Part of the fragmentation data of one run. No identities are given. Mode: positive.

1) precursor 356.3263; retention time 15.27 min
227.0867 (14), 320.2624 (100), 338.2409 (9), 339.2495 (13)

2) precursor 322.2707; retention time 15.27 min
321.2325 (15), 321.2624 (34), 322.1912 (1), 322.2709 (100), 322.3318 (1), 322.3465 (1), 322.3645 (1), 322.3993 (1)

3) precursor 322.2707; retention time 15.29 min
123.1370 (1), 137.0822 (1), 163.1251 (1), 177.1696 (1), 179.1164 (3), 198.1852 (2), 207.1790 (2), 224.1219 (2), 238.2048 (1), 261.3289 (2), 262.1456 (1), 263.1978 (2), 266.2391 (2), 286.3488 (2), 303.2748 (9), 304.2451 (27), 305.2155 (21), 322.2754 (100)

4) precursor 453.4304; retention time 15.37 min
115.9646 (50), 195.0977 (48), 214.7756 (48), 259.0649 (89), 312.2617 (69), 315.8534 (57), 320.2082 (44), 321.2430 (100), 385.9454 (50), 393.3026 (71)

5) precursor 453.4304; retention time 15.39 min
183.1242 (8), 192.1805 (8), 210.2345 (9), 226.2232 (68), 227.1574 (100), 228.1580 (57), 247.0602 (9), 312.2965 (9), 321.3272 (9), 335.2517 (8), 365.3039 (8), 372.1036 (10), 393.3648 (41), 395.2718 (21), 397.2247 (13), 417.4163 (10), 435.3030 (100), 436.3834 (63)

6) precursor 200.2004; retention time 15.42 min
102.0913 (1), 200.2011 (100)

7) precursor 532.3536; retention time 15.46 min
319.1093 (3), 375.1723 (100), 431.2343 (85), 487.2978 (32), 532.3537 (25)

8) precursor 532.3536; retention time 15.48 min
431.2392 (22), 487.3267 (100), 515.4240 (3)

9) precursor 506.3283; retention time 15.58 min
227.8530 (3), 254.1920 (2), 319.1170 (3), 320.1132 (8), 321.1156 (10), 327.3459 (2), 375.1723 (7), 376.1756 (55), 377.1783 (100), 432.2386 (11), 433.2410 (48), 489.3044 (10), 498.0605 (2)

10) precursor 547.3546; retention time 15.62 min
404.3160 (2), 487.3529 (16), 488.4190 (3), 489.3827 (4), 505.3473 (19), 529.4819 (13), 530.4373 (100)

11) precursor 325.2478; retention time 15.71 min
114.0054 (7), 121.0239 (3), 128.0293 (8), 138.0924 (2), 152.0534 (5), 253.1758 (7), 262.2701 (2), 267.2115 (2), 271.1985 (2), 277.2421 (5), 289.2665 (19), 290.2175 (100), 294.2539 (34), 307.2467 (35), 308.2881 (8)

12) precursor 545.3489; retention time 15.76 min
124.9762 (3), 184.0070 (100), 185.0211 (19), 460.3479 (6), 461.4070 (3), 472.8338 (3), 485.4859 (8), 487.3280 (9), 489.2891 (2), 501.0927 (2), 503.4289 (3), 526.4401 (35), 527.4492 (74), 528.5482 (3)

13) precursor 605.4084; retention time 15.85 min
247.3071 (3), 265.2508 (11), 267.2233 (5), 509.4146 (9), 545.7692 (2), 546.4360 (22), 547.4026 (100), 548.0202 (4), 587.5146 (3), 588.3079 (3)

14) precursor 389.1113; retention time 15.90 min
149.0325 (6), 151.1037 (5), 239.1798 (5), 255.2113 (6), 277.2918 (5), 279.2531 (6), 285.1927 (5), 287.3278 (5), 297.1403 (11), 304.2610 (5), 312.3803 (5), 329.3145 (17), 330.2676 (8), 331.3220 (13), 333.2658 (21), 361.3804 (7), 371.3853 (100), 372.4397 (20)

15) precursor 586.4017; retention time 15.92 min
387.3315 (6), 415.3630 (4), 431.3376 (4), 447.2264 (4), 487.2335 (34), 502.3519 (4), 509.3918 (4), 526.3303 (28), 528.3818 (6), 529.2376 (4), 530.3268 (4), 531.3070 (5), 544.3210 (13), 550.3202 (3), 551.5342 (8), 563.3483 (6), 568.5047 (33), 569.5767 (100)

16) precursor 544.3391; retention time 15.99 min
183.9828 (100), 313.1373 (4), 314.1625 (6), 485.2981 (2), 487.2176 (2), 488.2911 (11), 526.3683 (73)

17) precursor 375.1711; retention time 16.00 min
263.0471 (46), 319.1096 (100), 375.1726 (61)

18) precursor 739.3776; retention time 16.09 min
195.0314 (11), 253.1720 (44), 431.2271 (7), 455.3186 (6), 487.2990 (33), 488.3748 (39), 490.4472 (8), 510.3838 (6), 531.3265 (6), 545.4205 (100), 554.4584 (10), 609.4461 (6), 641.5921 (25), 683.2639 (16), 695.4066 (6), 704.5497 (14), 721.3329 (18), 722.5649 (25)

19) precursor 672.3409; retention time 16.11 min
186.1124 (25), 346.2960 (8), 447.2328 (19), 487.4330 (28), 531.3473 (36), 532.3806 (87), 533.3947 (13), 545.4079 (9), 560.3690 (9), 579.4241 (6), 608.6376 (7), 612.2662 (15), 614.5343 (7), 617.1804 (7), 654.1230 (38), 654.8871 (12), 655.5375 (100), 664.5225 (15)

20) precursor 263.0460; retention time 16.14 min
95.0564 (4), 109.0930 (3), 123.1187 (3), 133.0384 (6), 135.1023 (7), 137.1163 (7), 149.1098 (10), 151.1263 (11), 161.1687 (3), 163.1624 (6), 165.1427 (9), 175.1651 (13), 179.0601 (6), 189.2094 (4), 203.1718 (3), 207.0990 (9), 245.1860 (100), 246.1715 (3)

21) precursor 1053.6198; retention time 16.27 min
509.4091 (15), 531.4443 (3), 546.3971 (11), 567.4395 (27), 585.3738 (10), 864.5041 (4), 899.6113 (4), 964.5907 (3), 993.6396 (9), 994.9528 (7), 995.6787 (28), 997.6220 (13), 998.5933 (8), 1000.0500 (5), 1035.6249 (4), 1036.7533 (8), 1042.5785 (9), 1053.6183 (100)

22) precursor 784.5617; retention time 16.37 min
207.9307 (4), 263.2927 (3), 280.2410 (8), 281.2559 (5), 298.2441 (100), 299.0972 (3), 487.3831 (18), 577.5494 (3), 599.7144 (6), 672.8405 (3), 699.0145 (3), 700.3013 (3), 722.8412 (3), 724.6136 (3), 728.6555 (30), 749.4119 (4), 766.4719 (52), 767.5830 (10)

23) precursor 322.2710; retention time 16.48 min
156.1223 (10), 164.0465 (7), 178.1068 (6), 192.1923 (6), 201.0697 (5), 210.1555 (6), 238.2971 (8), 262.2140 (10), 263.2674 (9), 264.1363 (9), 266.2090 (8), 280.2717 (9), 281.1372 (6), 287.2024 (15), 290.3445 (5), 294.3099 (7), 304.2122 (100), 305.2208 (97)

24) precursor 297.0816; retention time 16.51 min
151.1526 (3), 181.1581 (2), 219.1042 (15), 225.1580 (3), 244.2218 (2), 261.2852 (7), 262.2183 (5), 278.3443 (2), 279.2336 (84), 280.2495 (25), 281.0605 (100)

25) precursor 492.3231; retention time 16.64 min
195.0371 (12), 380.3583 (3), 393.3272 (2), 419.0934 (3), 432.2242 (2), 436.2058 (2), 474.2469 (15), 475.2978 (100), 476.4860 (2), 483.8256 (6)

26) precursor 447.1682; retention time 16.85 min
141.0866 (7), 158.9875 (5), 177.0392 (3), 215.2031 (10), 223.0712 (12), 241.1655 (6), 259.0251 (19), 271.2418 (18), 279.1026 (26), 289.1531 (6), 307.2081 (4), 335.1699 (100), 389.3686 (4), 391.2119 (98), 392.0352 (4), 429.4457 (8), 430.4654 (4), 431.2471 (6)

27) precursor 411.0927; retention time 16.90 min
129.9101 (1), 133.0854 (2), 143.1036 (1), 149.0596 (4), 163.1106 (2), 217.0183 (13), 238.2529 (10), 256.2636 (5), 283.1662 (2), 298.1933 (4), 335.7844 (1), 339.2317 (17), 340.2345 (7), 354.2556 (27), 355.2588 (11), 395.2946 (38), 396.2980 (18), 411.0939 (100)

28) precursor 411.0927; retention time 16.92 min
216.9908 (18), 256.3022 (6), 279.1917 (4), 289.2659 (3), 323.3110 (3), 326.9515 (4), 337.3195 (5), 349.2582 (4), 351.3237 (6), 353.1920 (5), 354.2814 (100), 355.2878 (43), 375.1422 (4), 392.3497 (25), 393.3128 (42), 394.3395 (11), 395.3294 (25), 396.4431 (18)

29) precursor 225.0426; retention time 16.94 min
70.9940 (5), 95.0951 (4), 111.0515 (4), 123.1323 (11), 137.1087 (8), 151.1447 (13), 164.0678 (4), 165.0537 (6), 169.1743 (4), 179.0687 (7), 182.1759 (4), 183.1506 (5), 184.0580 (5), 189.0862 (18), 197.1512 (15), 207.1092 (100), 208.1595 (10), 209.0438 (18)

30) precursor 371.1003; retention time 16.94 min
116.9679 (11), 159.0149 (3), 195.0361 (100), 268.9497 (7), 310.9969 (8), 328.0811 (3), 329.0074 (10), 353.0425 (3), 355.0731 (2)

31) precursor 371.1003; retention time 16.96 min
128.9297 (4), 133.0446 (4), 195.0274 (19), 198.9179 (4), 241.2503 (6), 259.2901 (10), 287.0348 (4), 295.0957 (13), 299.2929 (4), 311.2625 (9), 313.3275 (4), 314.3879 (4), 315.2184 (10), 329.0425 (72), 353.2219 (47), 354.2441 (9), 355.1018 (100), 362.3282 (4)

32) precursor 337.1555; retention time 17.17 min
135.1150 (6), 149.1115 (4), 177.2152 (5), 191.1605 (4), 197.2181 (4), 238.0481 (4), 249.1819 (5), 263.2298 (9), 275.2838 (4), 277.1875 (13), 279.3204 (10), 281.2272 (12), 291.3088 (8), 293.2386 (4), 295.2813 (9), 301.2059 (14), 319.2809 (100), 320.3001 (5)

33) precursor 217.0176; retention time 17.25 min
57.0781 (10), 105.0731 (13), 107.1003 (12), 119.0650 (28), 121.0806 (46), 129.0122 (12), 132.9695 (52), 135.0982 (37), 147.0548 (100), 155.0467 (47), 157.0198 (93), 158.0065 (17), 161.0320 (87), 173.0964 (48), 175.1087 (91), 176.0145 (87), 189.1383 (48), 199.1151 (73)

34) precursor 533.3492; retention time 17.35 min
194.9233 (32), 379.2914 (14), 390.2996 (19), 391.4781 (20), 392.4240 (19), 432.3682 (9), 441.3227 (28), 473.2928 (32), 474.1575 (7), 475.2010 (23), 477.3835 (24), 487.3340 (10), 488.3692 (33), 515.3021 (100), 516.3523 (19), 524.9610 (36), 525.5623 (7), 533.3475 (69)

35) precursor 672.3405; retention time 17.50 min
173.0939 (5), 279.1752 (6), 280.2677 (5), 430.4502 (6), 532.4562 (6), 552.5358 (10), 560.5945 (5), 574.4439 (10), 587.0939 (7), 612.0098 (9), 613.1126 (20), 614.4908 (8), 617.2471 (50), 628.4403 (6), 636.2056 (6), 637.5637 (10), 654.3253 (41), 655.5630 (100)

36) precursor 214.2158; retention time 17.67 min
99.0334 (15), 114.0135 (27), 115.0833 (5), 127.9862 (4), 137.0803 (6), 137.9933 (5), 141.1493 (4), 156.1509 (8), 157.1194 (19), 157.9969 (49), 170.2098 (6), 172.0003 (18), 173.0476 (7), 179.2144 (23), 184.0840 (7), 186.1302 (8), 196.1725 (72), 197.0591 (100)

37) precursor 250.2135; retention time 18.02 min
83.0417 (20), 137.1338 (24), 138.1531 (15), 149.0925 (46), 162.0409 (45), 175.1676 (30), 176.1674 (33), 177.1322 (41), 180.1778 (18), 190.1703 (51), 191.1060 (29), 193.1615 (16), 204.1497 (27), 208.0349 (19), 222.1589 (23), 231.1203 (26), 232.2541 (100), 233.2266 (74)

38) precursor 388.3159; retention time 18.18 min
122.0188 (4), 221.0623 (4), 244.1692 (4), 267.1884 (4), 269.2216 (41), 275.2399 (5), 287.2635 (4), 301.9955 (5), 315.2524 (5), 328.3776 (17), 329.2175 (7), 332.2267 (16), 333.0778 (5), 342.2044 (6), 344.2616 (5), 346.1531 (6), 370.2858 (49), 371.2044 (100)

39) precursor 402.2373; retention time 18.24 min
85.0756 (10), 240.2453 (7), 269.2876 (6), 283.3287 (15), 307.2323 (5), 317.0904 (6), 318.3173 (22), 323.3809 (5), 339.3380 (6), 341.3927 (16), 342.3151 (100), 358.3831 (5), 365.3750 (6), 366.3934 (8), 383.6566 (6), 384.4206 (25), 385.3693 (25), 393.7208 (7)

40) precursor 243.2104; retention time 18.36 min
109.0361 (9), 119.0893 (8), 121.0363 (24), 123.0935 (11), 131.0079 (27), 133.0343 (21), 135.0629 (18), 145.0638 (40), 147.0881 (44), 149.1305 (14), 159.0833 (57), 161.1095 (55), 173.1015 (100), 175.0821 (24), 187.1326 (99), 201.1318 (51), 215.1689 (39), 225.1722 (10)

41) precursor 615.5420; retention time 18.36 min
140.1436 (18), 348.2878 (1), 364.2829 (2), 390.2975 (1), 460.4126 (4), 461.4164 (1), 475.3991 (1), 476.4073 (9), 486.4309 (1), 501.4153 (1), 502.4199 (5), 503.4180 (10), 615.5428 (100)

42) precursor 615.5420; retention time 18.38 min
140.1390 (3), 364.2871 (5), 460.4580 (6), 475.4810 (3), 476.4445 (40), 477.4709 (6), 486.4143 (2), 502.4976 (16), 503.4766 (100), 504.4875 (17), 598.4860 (3)

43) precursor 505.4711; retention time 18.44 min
128.9543 (7), 139.8688 (5), 164.0434 (4), 219.1366 (9), 243.0426 (7), 289.8063 (4), 363.2867 (11), 364.2925 (100), 375.1690 (9), 376.1751 (20), 432.2336 (16), 488.3016 (7), 492.7964 (5)

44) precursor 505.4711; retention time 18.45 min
219.1914 (3), 243.2576 (11), 261.2461 (14), 278.2753 (69), 299.2543 (5), 364.3848 (100), 417.4668 (4), 424.3393 (3), 443.1405 (4), 445.4208 (7), 446.3229 (3), 447.3578 (9), 448.4497 (4), 449.3372 (20), 461.5356 (3), 487.5279 (53), 488.3764 (78), 489.2490 (4)

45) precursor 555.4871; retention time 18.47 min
219.2356 (6), 243.3017 (17), 261.1567 (30), 278.2087 (100), 300.3565 (6), 327.2389 (7), 328.1400 (32), 329.0854 (8), 415.3721 (39), 481.4217 (6), 495.3610 (24), 497.4041 (23), 520.4163 (7), 537.2289 (37), 538.3611 (32), 539.4259 (56), 546.8546 (14), 547.4814 (10)

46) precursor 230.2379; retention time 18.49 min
72.0654 (7), 74.0427 (8), 86.1010 (9), 88.0294 (100), 89.0263 (56), 100.0852 (13), 101.0394 (14), 102.0388 (99), 103.0163 (54), 116.0321 (42), 117.0489 (25), 130.1098 (19), 131.0875 (15), 144.1330 (10), 145.1301 (11), 159.1803 (11), 172.1954 (8), 173.1097 (7)

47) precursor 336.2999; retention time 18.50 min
91.9626 (44), 95.0851 (39), 119.9909 (37), 137.0950 (50), 172.0063 (100), 177.9921 (35), 186.0233 (59), 193.0391 (35), 238.1440 (76), 265.3327 (49), 283.8746 (40), 294.2034 (61), 318.2441 (32), 318.2758 (49)

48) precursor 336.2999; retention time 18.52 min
138.0941 (7), 192.1463 (10), 196.0756 (8), 214.1808 (9), 226.1755 (10), 242.0745 (8), 258.2441 (12), 261.2021 (7), 276.2563 (12), 277.1566 (10), 280.1370 (24), 291.2212 (11), 294.2500 (14), 300.1846 (19), 308.1986 (9), 318.2385 (100), 319.3292 (39), 334.1922 (9)

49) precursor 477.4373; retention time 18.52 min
104.9492 (10), 123.1198 (12), 137.0003 (11), 155.0102 (29), 160.8393 (9), 187.9471 (11), 188.9694 (9), 243.1365 (23), 250.2145 (100), 301.6878 (10), 316.7295 (10), 341.3044 (12), 393.0873 (14), 417.3013 (14), 417.8595 (14), 419.1348 (15), 459.3434 (15)

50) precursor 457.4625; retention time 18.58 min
228.2202 (54), 229.2221 (100), 230.2076 (59), 439.3739 (2)

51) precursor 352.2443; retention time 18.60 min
150.1466 (7), 165.0670 (48), 166.0986 (13), 192.1103 (19), 193.0981 (47), 194.1135 (100), 210.1118 (65), 211.0156 (7), 238.2119 (8), 240.2220 (8), 270.3010 (10), 292.1577 (50), 294.2475 (7), 306.2811 (70), 316.2840 (18), 334.3382 (78), 335.3286 (39), 350.3442 (43)

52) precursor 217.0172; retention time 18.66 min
95.0745 (9), 107.0741 (12), 109.1084 (16), 119.1210 (12), 121.1403 (15), 123.1328 (9), 133.0061 (51), 135.1442 (21), 147.0475 (76), 155.0498 (62), 157.0348 (65), 161.0934 (64), 173.0670 (80), 175.0660 (47), 175.9393 (49), 189.1245 (31), 199.1366 (100), 200.1719 (11)

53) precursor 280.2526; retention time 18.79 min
151.0470 (2), 164.1120 (3), 165.1595 (3), 178.1770 (3), 179.1250 (3), 184.1401 (2), 198.1345 (2), 224.2431 (2), 243.1731 (3), 244.2365 (7), 245.1897 (41), 262.2165 (23), 263.2382 (100)

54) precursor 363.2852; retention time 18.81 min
123.1206 (5), 132.9918 (6), 177.0990 (7), 195.0846 (21), 205.0280 (6), 209.1618 (8), 235.2382 (5), 257.2012 (7), 275.1945 (6), 281.3078 (5), 304.3306 (6), 305.2716 (11), 307.1526 (100), 308.1573 (6), 317.3676 (6), 327.2913 (6), 345.2260 (75), 346.2723 (14)

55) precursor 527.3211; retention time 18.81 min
128.9520 (4), 135.0805 (11), 184.0727 (4), 191.1430 (100), 278.7597 (3), 342.3051 (3)

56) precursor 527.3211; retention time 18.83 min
191.0226 (35), 300.2918 (6), 342.3262 (15), 386.3481 (6), 398.2328 (28), 413.8737 (7), 439.4106 (8), 453.7308 (9), 454.4135 (19), 467.3048 (16), 469.2850 (6), 471.1638 (8), 478.3573 (6), 484.3214 (7), 496.4075 (6), 509.3562 (67), 510.3593 (100), 518.5824 (17)

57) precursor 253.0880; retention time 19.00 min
58.9757 (10), 109.1293 (5), 111.0782 (4), 123.1319 (8), 125.0589 (5), 137.0772 (4), 138.1183 (4), 151.0993 (4), 155.1358 (5), 179.1811 (6), 193.1082 (13), 195.1133 (20), 196.2116 (4), 210.9936 (16), 217.1650 (22), 218.1749 (29), 235.1642 (100), 236.1821 (69)

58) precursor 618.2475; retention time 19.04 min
225.9946 (37), 289.0824 (6), 305.9767 (10), 344.1172 (5), 346.0649 (7), 462.4998 (8), 476.5117 (8), 477.5533 (19), 478.4480 (67), 479.3855 (6), 503.5058 (25), 504.5171 (79), 505.5094 (100), 506.5155 (10), 558.3502 (5), 600.3477 (33), 601.3665 (7), 602.5466 (5)

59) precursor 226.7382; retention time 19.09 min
109.0463 (4), 114.0726 (3), 125.0747 (2), 128.0507 (3), 135.0444 (5), 142.1163 (3), 149.1005 (2), 166.9833 (4), 191.1692 (46), 192.1223 (7), 208.2271 (4), 209.1888 (100), 210.1399 (18)

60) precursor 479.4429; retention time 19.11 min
250.3023 (1), 251.2529 (1), 252.2618 (1), 273.0505 (1), 419.3336 (20), 420.3388 (27), 421.3574 (7), 423.3745 (1), 461.3505 (3), 462.4944 (1), 479.4403 (100)

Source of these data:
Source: Homo sapiens
Instrument: LTQ Orbitrap Velos
Treatment: icMERS-CoV infection
Material: Calu-3 2B4 cells
Method: lipidomics, positive mode
Time: 12 hours
Dataset: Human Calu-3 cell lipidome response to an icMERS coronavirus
